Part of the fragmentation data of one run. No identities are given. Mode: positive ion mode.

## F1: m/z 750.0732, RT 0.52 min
129.0515 999
130.0852 109
172.8724 88
287.9449 62
289.9374 62
402.9407 96
420.2835 83
520.0024 67
538.0157 60
557.8743 80
593.4152 62
601.9506 60
602.0237 106
617.5248 75
622.0126 158
624.4122 70
644.0069 314
705.9649 117

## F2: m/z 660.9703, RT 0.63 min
177.1618 562
197.9714 624
233.0065 999
330.9511 656
332.9892 843
366.9987 905
451.9531 500
466.9838 531
502.8477 843
540.0052 812
550.9509 999
561.0187 781
602.8964 624
623.0344 781
652.0678 531
656.8226 656

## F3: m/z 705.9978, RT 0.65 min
89.1135 84
248.9814 69
250.9729 123
282.0367 63
314.8796 72
361.2421 75
395.9514 96
401.0100 93
410.8943 66
412.9794 99
419.9713 93
437.8763 81
582.0063 132
599.9763 72
602.0210 285
609.3344 78
644.0099 999
650.5560 69

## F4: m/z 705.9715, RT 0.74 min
423.9297 55
468.0757 57
478.9666 59
482.6745 51
486.3813 49
490.9264 45
538.0310 59
540.9874 70
561.0697 47
582.0241 47
602.0244 123
643.4344 53
644.0094 999
645.0090 277
654.9524 57
679.0632 72
686.9836 64
705.9787 601

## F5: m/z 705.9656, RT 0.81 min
86.0965 60
249.9763 53
292.9276 64
374.2229 57
437.9023 80
444.8170 84
449.3991 55
468.9553 55
480.0701 73
501.0208 71
601.9694 60
602.0210 199
603.0410 64
622.0256 53
644.0108 999
644.9710 73
645.0156 223
685.9775 77

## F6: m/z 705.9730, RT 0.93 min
82.9444 47
224.9811 75
252.9371 49
275.0006 67
316.8366 51
332.9348 61
352.9638 71
440.2895 67
447.9505 71
488.9635 65
516.0077 51
518.0140 65
527.6422 59
597.9718 55
644.0105 999
645.0140 170
655.9839 53
705.9832 509

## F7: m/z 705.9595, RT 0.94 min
84.0792 47
115.0396 68
208.9738 76
225.0241 47
396.8621 39
422.0098 58
423.9836 60
429.0541 84
440.8673 41
511.0689 51
519.1752 39
584.5445 74
602.0061 95
623.6248 58
643.7606 62
644.0109 999
645.0127 288
677.9690 45

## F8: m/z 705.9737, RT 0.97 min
229.9775 69
243.9213 157
251.9659 75
302.0721 72
422.7707 78
518.0002 82
555.8049 104
584.6036 75
602.0377 157
616.1165 88
628.2133 82
639.9571 82
644.0121 999
647.0286 78
652.1853 104
656.9676 85
685.9097 85
685.9861 98

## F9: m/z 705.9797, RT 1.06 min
245.9319 47
254.9288 73
287.9568 65
361.9048 45
413.9851 37
433.2893 37
455.9410 37
513.2166 45
576.0901 52
587.9666 52
591.9951 61
602.0228 140
611.9489 52
635.3673 43
644.0079 999
645.0108 175
665.9650 52
705.9787 489

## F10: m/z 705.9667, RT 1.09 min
125.0382 72
181.9600 52
196.0620 52
225.0134 59
333.9672 65
393.9702 54
413.9793 65
508.8556 78
539.9838 59
544.0958 59
582.0164 74
602.0081 81
604.0497 59
614.8563 59
622.0383 70
635.2793 63
644.0118 999
645.0113 161

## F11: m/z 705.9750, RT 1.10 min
84.0842 112
84.9584 80
173.0779 69
242.9447 97
333.8121 83
396.7172 72
415.9710 72
417.3685 69
430.9425 86
518.0045 72
541.9982 74
602.0181 220
617.9730 103
622.0297 83
644.0086 999
645.0191 192
656.6979 74
705.9793 501

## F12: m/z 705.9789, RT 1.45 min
82.9461 61
115.0339 51
254.9283 138
363.9751 61
434.7249 87
455.9988 61
466.8065 69
517.9940 102
564.0168 87
593.9802 64
602.3667 74
602.7235 61
644.0064 999
645.0140 64
645.5882 61
657.7444 56
685.9671 85
705.9817 712

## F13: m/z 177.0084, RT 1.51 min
78.9959 361
84.9611 289
91.0538 578
119.0456 662
124.9995 229
128.9509 289
130.9720 409
131.0031 289
146.9581 229
149.0114 518
150.0118 325
154.0501 313
157.9991 193
167.0177 277
177.0054 999

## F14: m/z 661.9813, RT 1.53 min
126.0358 80
187.9474 86
204.9720 76
206.9731 118
232.9212 76
270.9193 97
290.9725 80
291.3423 100
331.9551 80
422.9116 124
435.0583 86
464.4099 93
476.7868 83
514.7416 83
522.9105 83
540.0132 86
622.0381 328
659.9786 999

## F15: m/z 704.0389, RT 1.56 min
83.0604 30
226.8937 36
228.9113 27
269.9380 31
274.0026 31
317.0266 42
350.9416 27
393.9824 46
404.9366 26
466.0419 34
476.9153 26
573.9589 27
593.9921 27
622.0289 67
644.0085 999
644.1391 27
645.0110 116
678.0073 40

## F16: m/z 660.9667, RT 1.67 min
277.1011 696
323.0145 818
378.8809 666
383.1219 757
392.8817 726
440.6880 999
442.9243 878
451.9330 878
572.1575 636
602.0156 484
631.8185 878
660.9725 606

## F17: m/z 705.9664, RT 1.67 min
89.1065 65
335.9831 70
400.7372 65
433.9011 62
449.0680 83
498.0023 70
538.0063 67
540.0005 62
602.0211 338
619.9781 62
623.0190 70
626.8978 59
643.9572 62
644.0145 999
645.0062 147
645.0419 88
703.9830 98
705.9759 405

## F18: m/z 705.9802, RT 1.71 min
86.0924 41
312.9348 50
350.8071 67
395.9725 43
428.9215 43
486.0560 41
495.8484 56
602.0193 157
603.0182 41
613.2484 41
630.8013 47
642.9221 65
644.0114 999
644.9936 82
645.0318 77
646.0194 52
685.9778 43
705.9775 631

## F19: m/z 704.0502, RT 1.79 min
80.9492 51
86.0980 51
183.9550 43
184.9361 43
315.0034 70
392.9677 41
532.0620 41
582.0193 78
583.0255 41
590.6524 57
597.8575 49
602.0211 47
603.0364 41
641.0165 51
644.0090 999
645.0170 201
645.5872 51
685.9710 59

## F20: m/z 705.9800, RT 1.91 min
329.9398 46
331.0098 56
354.9615 48
455.9862 58
465.7808 46
490.9366 48
493.0714 52
584.7661 50
602.0284 141
617.9844 78
644.0084 999
645.0267 113
646.0291 100
653.4343 69
681.9795 52
685.9653 50
702.2990 48
705.9820 425

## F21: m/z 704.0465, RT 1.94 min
83.0199 85
206.0391 64
247.9369 111
289.9027 59
366.8686 91
371.9579 64
393.1747 91
393.9705 73
524.6396 70
593.9759 62
602.0205 141
622.0411 70
643.9624 76
644.0130 999
645.0096 62
646.0148 108
676.0015 94
685.9813 76

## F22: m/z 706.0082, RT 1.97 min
161.9556 82
270.0016 97
274.9342 73
359.9101 79
435.9835 107
464.7939 73
476.2336 82
558.0233 73
562.0013 85
582.0138 161
591.9429 76
602.0125 76
602.0580 82
643.8827 85
644.0108 999
645.0175 274
646.0016 104
685.9549 113

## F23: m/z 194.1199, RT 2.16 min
89.0589 134
125.9610 56
135.0437 185
148.0640 48
148.9905 90
152.9658 106
156.1012 95
166.9942 90
190.9708 90
194.1180 999

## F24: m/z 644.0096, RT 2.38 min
123.1136 92
162.0620 66
165.0320 118
184.0561 63
224.0289 75
257.0331 83
268.1329 100
278.1219 89
319.9947 118
379.1146 138
397.0081 69
455.9933 69
518.0161 86
628.1612 66
640.9980 287
641.1246 83
641.3517 121
644.0047 999

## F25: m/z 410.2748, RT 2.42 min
104.0588 85
124.0743 91
135.9989 82
137.0952 142
148.0704 100
154.1220 381
172.1043 76
172.1319 999
173.1327 115
215.1078 97
217.1559 94
252.0058 100
271.0717 124
340.2292 82
353.0902 76
357.2412 94
389.1919 91
398.0125 130

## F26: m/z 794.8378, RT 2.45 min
137.0953 55
154.1218 171
172.1327 999
173.1359 113
652.7951 21
730.8795 30
731.3862 25
794.8406 72

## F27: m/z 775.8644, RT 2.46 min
92.0689 244
374.9854 121
413.8153 185
466.8375 116
510.8660 133
524.8893 111
652.7883 230
707.8370 133
725.8510 116
736.8554 123
745.8651 206
747.8431 166
755.3881 137
757.8542 999
758.3600 135
766.8516 225
767.3680 175
775.8653 291

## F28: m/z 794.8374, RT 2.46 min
119.0803 41
137.0942 49
154.1229 130
155.1304 26
172.0712 23
172.1328 999
173.1407 30
253.9445 29
307.0255 25
420.9190 26
528.8701 47
607.7797 27
652.8034 50
668.7205 24
730.8659 47
731.3856 28
786.8525 36
794.8373 269

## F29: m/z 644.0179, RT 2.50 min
204.0934 183
204.9767 208
221.0918 283
260.1438 208
279.1469 316
310.1376 200
319.0924 216
339.1844 216
347.0992 200
442.1695 208
500.5698 283
512.1919 258
537.8605 250
537.9429 200
602.0316 633
608.3262 291
640.9999 999
641.5039 599

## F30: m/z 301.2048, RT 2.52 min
89.0593 320
133.0859 236
134.0916 38
177.1120 98
178.1171 34
195.1209 34
239.1462 37
283.1761 999
284.1790 111

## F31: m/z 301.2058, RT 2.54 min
89.0590 337
133.0855 194
166.1244 34
177.1115 121
195.1252 31
239.1504 48
283.1753 999
284.1765 149
285.1823 21

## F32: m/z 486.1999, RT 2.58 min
130.0615 96
132.0693 111
181.0804 90
217.1156 121
233.0662 87
233.1368 102
293.1612 145
301.6850 108
327.1153 121
349.1786 90
384.3537 114
393.2077 96
406.1231 90
423.2113 93
427.9930 93
469.2018 133
483.1209 114
486.2031 999

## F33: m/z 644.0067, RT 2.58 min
197.1195 62
240.9635 87
329.2132 62
349.9993 64
354.0408 67
357.0970 69
364.9154 84
379.0966 67
389.0240 69
394.8433 62
419.1097 64
439.1949 92
443.0375 69
565.6945 94
602.0317 92
618.1617 67
641.0199 109
644.0150 999

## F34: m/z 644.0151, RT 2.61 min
178.0639 88
187.0216 95
328.0758 69
340.2386 95
387.1690 69
469.4358 83
478.1250 72
486.1957 86
544.9362 76
551.1193 81
577.1432 93
602.0114 72
618.1824 81
626.2299 72
641.0043 212
641.5291 107
642.0031 93
644.0159 999

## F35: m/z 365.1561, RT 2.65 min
89.0613 49
134.0808 41
175.0217 45
175.0891 38
180.0387 40
181.0777 41
201.1017 40
204.1224 44
243.1212 45
275.1093 44
294.7620 45
303.1052 38
342.0472 38
346.1776 51
362.9346 38
363.1608 999
363.2462 38
365.1588 688

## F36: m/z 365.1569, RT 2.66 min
305.1573 135
363.1634 999
365.1608 171

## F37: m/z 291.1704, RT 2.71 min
84.0793 143
85.0250 64
141.0416 76
150.0641 71
173.1240 78
187.1193 105
200.1436 71
220.9015 57
242.9792 67
245.1670 999
246.1265 64
246.1697 76
247.1434 48
252.9553 48
263.0403 69
278.0962 74
289.1611 95
291.1701 930

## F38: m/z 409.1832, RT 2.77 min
85.0395 32
85.0824 48
109.0738 31
109.1020 45
143.0904 35
152.1038 32
239.8070 38
247.1573 43
252.1488 32
259.0837 31
260.0450 33
311.0696 31
349.1855 39
361.2309 51
407.1447 76
407.1892 625
407.2364 61
409.1830 999

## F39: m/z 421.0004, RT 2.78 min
99.0435 79
119.0083 58
127.0392 56
155.0432 75
158.0753 58
203.9899 44
221.0147 55
223.0161 68
236.9692 63
238.9839 184
240.9911 108
277.0869 55
285.0196 48
322.1310 46
340.0342 72
347.1322 44
419.0042 832
420.9979 999

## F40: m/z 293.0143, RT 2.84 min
132.1009 66
156.0780 69
161.0654 101
176.0729 142
177.1025 72
183.9424 66
185.0924 82
188.0656 60
190.0500 88
193.1342 60
199.0658 76
206.0815 91
210.0212 82
215.1353 148
269.0260 101
274.1094 95
290.9923 63
293.0100 999

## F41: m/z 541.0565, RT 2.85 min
108.0453 26
156.0112 493
157.0133 21
158.0096 37
271.0313 999
272.0333 122
273.0283 79

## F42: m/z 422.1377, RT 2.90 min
156.0769 74
163.1286 72
167.0725 96
168.0778 80
183.0904 629
184.0767 905
185.0791 168
188.0666 128
211.0802 122
229.0942 587
230.1029 274
241.0733 76
257.0829 116
258.1066 70
285.1261 314
349.1237 200
354.0889 72
422.1379 999

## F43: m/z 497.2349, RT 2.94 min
89.0602 108
132.0699 35
133.0879 135
143.0790 44
160.0747 36
163.0271 39
173.0860 30
266.1892 37
267.0766 33
317.9828 34
338.1334 60
341.4043 46
349.1979 37
391.1337 36
403.1995 32
480.2048 71
495.2373 219
497.2361 999

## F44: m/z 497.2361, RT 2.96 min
207.0491 28
217.1149 23
219.0431 26
232.1287 25
265.0103 24
335.1327 27
343.1559 41
357.0382 28
409.0930 27
437.2357 64
446.8525 25
451.2206 28
458.1052 29
463.1824 28
494.2282 26
495.1451 51
495.2397 999
497.2344 680

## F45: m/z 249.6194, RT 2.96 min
113.0579 117
124.0837 117
126.0408 126
139.0496 126
149.0857 159
164.1116 107
174.0744 159
183.0775 257
196.0845 280
205.0923 205
207.0512 999
208.0576 177
217.9989 117
218.1027 159
223.0496 117
227.1039 864
228.1065 173
233.0703 761

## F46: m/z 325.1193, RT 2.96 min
120.0800 44
123.0402 115
150.0573 66
151.0740 98
178.0875 145
179.0864 53
180.0786 38
224.0922 999
225.0947 203
226.1013 36
234.0931 44
235.0944 47
238.0842 46
251.0941 36
252.1028 226
253.1045 39
323.1572 42
325.1165 110

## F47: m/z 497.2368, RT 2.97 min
437.2368 111
438.2355 26
495.2407 999
497.2384 94

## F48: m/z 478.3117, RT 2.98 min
87.0453 45
89.0588 406
133.0853 490
177.1121 349
221.1373 104
265.1659 80
283.1788 31
309.1897 24
327.2009 37
371.2281 29
415.2523 25
416.2625 22
441.2663 27
459.2800 999
460.2845 288
461.2745 29
476.3050 509
478.3083 44

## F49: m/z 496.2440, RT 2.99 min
159.8185 32
253.1185 26
258.7177 35
259.0892 36
305.1322 29
386.3476 37
407.4507 27
409.1177 30
420.0996 33
421.1826 26
434.2415 29
437.2380 353
438.2425 157
451.2133 29
464.2307 29
478.1040 26
479.2469 32
496.2460 999

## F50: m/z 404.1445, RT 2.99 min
128.0587 140
130.0660 110
133.0031 110
156.0777 165
173.1342 239
174.1121 93
183.0923 516
184.0747 999
185.0785 209
188.0660 129
194.0603 110
229.0938 417
230.0973 165
231.1061 121
317.0595 99
331.1128 126
332.1321 118
402.1417 93

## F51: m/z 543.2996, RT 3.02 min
84.0572 49
87.0430 37
89.0574 208
99.0455 100
111.0520 40
113.0587 37
133.0873 95
137.0635 49
155.0703 49
177.1107 131
189.1647 41
243.1301 47
283.1735 49
305.1594 72
394.1311 41
427.0729 42
541.2612 999
543.2992 620

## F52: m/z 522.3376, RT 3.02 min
87.0433 30
89.0593 414
90.0620 24
133.0858 396
175.0966 27
177.1118 202
221.1379 35
265.1609 30
309.1911 31
353.2197 23
415.2520 25
459.2751 28
503.3058 999
504.3097 272
505.3149 43
520.3330 902
522.3358 48

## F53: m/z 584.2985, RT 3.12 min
99.0484 59
155.1033 31
213.0116 31
216.0999 36
271.0716 32
281.1643 34
331.0338 50
375.0535 35
384.1480 37
388.6546 37
392.1825 37
393.9653 47
449.4007 39
489.8600 35
525.2881 610
526.3044 60
558.0089 44
584.2977 999

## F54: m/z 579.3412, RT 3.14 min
89.0578 244
103.0384 800
133.0876 406
147.0659 130
177.1099 275
191.1063 128
239.1530 125
263.1548 111
514.6885 105
525.2957 363
526.2823 170
528.7032 153
559.2370 116
561.3111 999
562.3162 176
563.3156 142
576.2827 165
579.3399 880

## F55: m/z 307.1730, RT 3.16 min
89.0597 682
132.0925 139
133.0867 254
136.0831 280
138.0891 801
144.0750 379
152.0696 185
164.0703 999
165.0727 218
166.0924 326
170.0789 228
177.1091 234
182.0788 175
194.0869 139
259.1273 139
273.0634 168
289.1582 155
305.1610 527

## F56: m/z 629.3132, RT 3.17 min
133.0814 59
134.0921 45
155.0729 59
162.1011 30
199.0984 27
221.1439 25
239.1436 27
248.0377 25
264.9124 32
266.2030 27
315.1611 27
322.1271 26
499.0424 28
558.5902 29
567.1582 32
627.2159 35
627.3174 204
629.3129 999

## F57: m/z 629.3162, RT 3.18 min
164.0797 31
211.0855 36
237.1488 38
315.1543 76
322.2409 36
347.1816 29
365.1063 44
450.9579 36
484.9976 31
516.0579 32
523.0779 33
569.3102 73
570.3133 98
622.0339 62
625.3738 32
626.3966 30
627.3210 999
629.3177 692

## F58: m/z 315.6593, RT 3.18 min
89.0583 653
138.1022 140
145.0163 201
152.0576 201
161.0641 168
163.0276 285
189.0431 257
205.0408 156
205.0925 257
207.0540 212
227.0994 168
235.0894 346
251.0572 184
251.0832 279
271.1331 313
277.0918 659
293.1450 999
299.1204 190

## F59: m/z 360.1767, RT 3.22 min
81.0373 33
89.0587 52
99.0406 34
111.0528 25
133.0877 22
142.0924 33
155.0461 28
164.0732 61
167.1266 22
170.1193 37
195.0625 28
196.1335 25
250.0852 27
285.1189 28
340.1267 29
357.6786 87
358.1913 25
360.1760 999

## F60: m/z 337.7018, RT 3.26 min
89.0584 999
133.0854 853
144.0748 625
151.0680 322
166.0912 968
173.0797 359
183.0807 177
188.1024 744
189.0436 177
207.0509 255
232.1269 250
246.1068 281
285.1005 198
303.2338 239
315.1567 448
329.1850 598
329.6866 531
330.1793 312

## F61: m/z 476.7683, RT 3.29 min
89.0626 341
111.0447 394
133.0871 696
166.0888 446
204.9685 265
211.1192 288
217.1054 333
218.1134 439
243.1175 424
287.1567 378
291.6974 303
371.2352 288
373.1285 295
437.7304 318
451.6764 280
457.2680 613
468.2560 999
468.7529 424

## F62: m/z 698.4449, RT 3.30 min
87.0455 30
89.0598 213
131.0710 23
133.0854 296
134.0903 26
177.1115 115
221.1375 26
679.4106 237
680.4151 80
681.4098 23
696.4384 999
698.4449 85

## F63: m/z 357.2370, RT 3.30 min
89.0589 999
133.0833 676
144.0754 147
155.1004 145
166.0905 229
177.1119 343
188.1021 290
210.1178 154
221.1359 166
233.0739 220
251.0772 203
254.1431 154
262.1370 125
315.1551 130
337.1650 292
340.2154 333
340.7139 258
351.1941 140

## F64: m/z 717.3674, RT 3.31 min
89.0572 73
130.0782 63
155.0654 127
177.1103 78
188.0711 63
206.1530 71
234.1471 71
249.1256 71
265.1593 88
319.9045 80
385.6610 80
499.2899 83
551.3136 88
552.6601 93
677.2863 90
707.3085 76
715.3691 380
717.3613 999

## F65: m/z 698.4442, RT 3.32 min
87.0427 57
89.0599 286
133.0856 314
134.0893 31
177.1118 146
221.1382 29
485.2816 23
679.4103 240
680.4097 99
696.4360 999
698.4398 60

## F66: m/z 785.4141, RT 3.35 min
168.0330 12
177.1101 27
270.9901 10
287.9545 12
383.2348 12
441.2216 14
454.0493 11
470.9806 15
608.2504 11
622.0266 11
724.4251 10
758.7096 11
765.3845 14
781.4471 18
781.4886 29
782.4646 38
783.4601 11
785.4154 999

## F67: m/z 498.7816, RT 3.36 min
89.0600 500
133.0871 999
155.0661 165
173.0784 169
177.1127 203
199.0967 182
287.1528 189
305.1509 219
349.1824 310
392.1926 176
393.2062 219
416.1157 152
435.2570 304
437.2334 159
457.2712 186
480.2803 203
490.2678 371
490.7638 486

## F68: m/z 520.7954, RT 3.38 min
89.0583 519
131.0705 120
133.0853 480
217.1057 175
261.1260 168
287.1495 191
305.1588 137
327.1707 145
331.1815 189
394.1982 166
437.2365 237
481.2702 118
501.2892 222
501.7899 166
509.7954 210
512.2836 999
512.7885 515
513.2925 162

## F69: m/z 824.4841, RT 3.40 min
87.0435 52
89.0582 167
133.0858 52
155.0722 64
177.1145 64
221.1380 62
331.0838 41
378.9161 43
412.4310 55
474.0213 44
567.1178 41
728.6852 44
744.0363 49
807.4468 215
808.4839 46
809.4670 52
816.3137 45
824.4853 999

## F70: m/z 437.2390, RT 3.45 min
87.0452 192
89.0592 999
107.0722 88
133.0855 354
155.0670 154
173.0828 83
177.1140 90
186.0850 79
197.1228 124
199.1013 81
211.9697 94
241.1401 98
252.1233 126
347.1638 126
411.2203 98
426.2476 149
435.2227 122
437.2349 346

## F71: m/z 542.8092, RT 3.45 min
89.0585 999
107.0714 127
133.0867 574
155.0686 138
177.1074 316
195.1261 184
261.1304 146
287.1506 136
305.1534 180
327.2003 129
331.1773 136
349.1804 125
393.2112 238
481.2624 124
512.2786 131
534.2955 224
534.8057 245
535.2971 189

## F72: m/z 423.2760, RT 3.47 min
89.0597 999
90.0647 114
133.0854 494
144.0771 239
155.0970 84
166.0892 233
177.1121 265
188.1023 276
210.1163 250
221.1424 272
243.1470 123
254.1448 120
302.0198 134
406.2508 263
414.7602 92
415.2608 80
417.2415 280
417.7398 166

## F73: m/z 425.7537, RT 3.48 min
89.0584 999
133.0853 570
144.0789 276
166.0895 428
177.1126 323
188.1014 594
210.1160 235
221.1372 203
232.1293 295
254.1425 220
265.1614 87
276.1549 131
395.2336 101
406.2525 207
406.7449 113
417.2389 524
417.7417 196
418.2434 141

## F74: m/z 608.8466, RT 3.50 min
89.0585 686
90.0619 313
133.0842 905
177.1140 347
261.1314 515
305.1552 313
358.1552 202
393.2094 279
437.2384 495
481.2664 194
525.2880 313
589.8527 324
597.8589 194
598.3596 783
600.3364 999
600.8375 825
601.3395 367
601.8394 208

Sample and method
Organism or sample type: Homo sapiens
MS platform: maXis
Study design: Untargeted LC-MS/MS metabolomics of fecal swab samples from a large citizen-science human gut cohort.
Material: feces
Extract: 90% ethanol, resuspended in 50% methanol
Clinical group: unhealthy (not otherwise specified)
Project: AmericanGut3K dataset
